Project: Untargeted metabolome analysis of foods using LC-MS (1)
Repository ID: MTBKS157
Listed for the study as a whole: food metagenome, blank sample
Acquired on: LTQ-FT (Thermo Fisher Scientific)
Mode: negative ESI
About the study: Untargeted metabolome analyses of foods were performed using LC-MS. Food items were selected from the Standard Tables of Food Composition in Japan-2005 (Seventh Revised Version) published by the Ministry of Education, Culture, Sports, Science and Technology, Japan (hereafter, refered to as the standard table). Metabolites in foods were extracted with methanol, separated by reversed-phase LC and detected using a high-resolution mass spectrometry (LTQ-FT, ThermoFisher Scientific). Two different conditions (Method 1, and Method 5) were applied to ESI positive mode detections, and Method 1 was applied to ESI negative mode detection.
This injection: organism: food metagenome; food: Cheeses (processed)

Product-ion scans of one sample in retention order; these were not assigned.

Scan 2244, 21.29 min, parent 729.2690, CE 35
712.300 15
711.317 39
685.296 6
667.320 5
615.314 28
614.384 100
613.525 20
570.426 8
485.250 13
423.211 7

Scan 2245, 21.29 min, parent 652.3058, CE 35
635.389 59
634.387 100
616.371 5

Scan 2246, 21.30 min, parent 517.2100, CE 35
499.363 100
388.327 16
370.277 8
257.165 5

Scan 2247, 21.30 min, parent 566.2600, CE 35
549.316 14
548.388 7
524.366 24
437.355 100
420.302 10
395.385 17
392.242 15

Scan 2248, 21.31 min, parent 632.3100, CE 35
614.340 100
613.339 37
597.367 43
596.401 12
595.225 5

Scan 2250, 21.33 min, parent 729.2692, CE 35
712.400 14
711.298 37
685.349 6
667.315 5
615.334 24
614.395 100
613.516 16
570.404 7
485.277 13
423.306 6

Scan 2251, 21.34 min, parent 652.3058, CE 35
635.393 64
634.392 100
616.415 5

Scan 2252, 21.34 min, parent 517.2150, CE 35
499.274 100
473.330 5
388.315 13
370.285 8
257.176 5

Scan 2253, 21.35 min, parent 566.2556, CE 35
549.305 17
548.224 11
524.434 22
437.278 100
420.253 10
395.364 12
392.300 16

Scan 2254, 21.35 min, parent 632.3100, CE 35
614.379 100
613.350 27
597.434 52
596.343 9

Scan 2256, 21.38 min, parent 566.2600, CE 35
549.385 14
548.385 9
524.370 29
437.320 100
420.376 12
395.256 15
392.255 14

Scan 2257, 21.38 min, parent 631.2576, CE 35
614.346 100
613.347 81
597.394 45
596.300 11
595.324 12
467.275 4
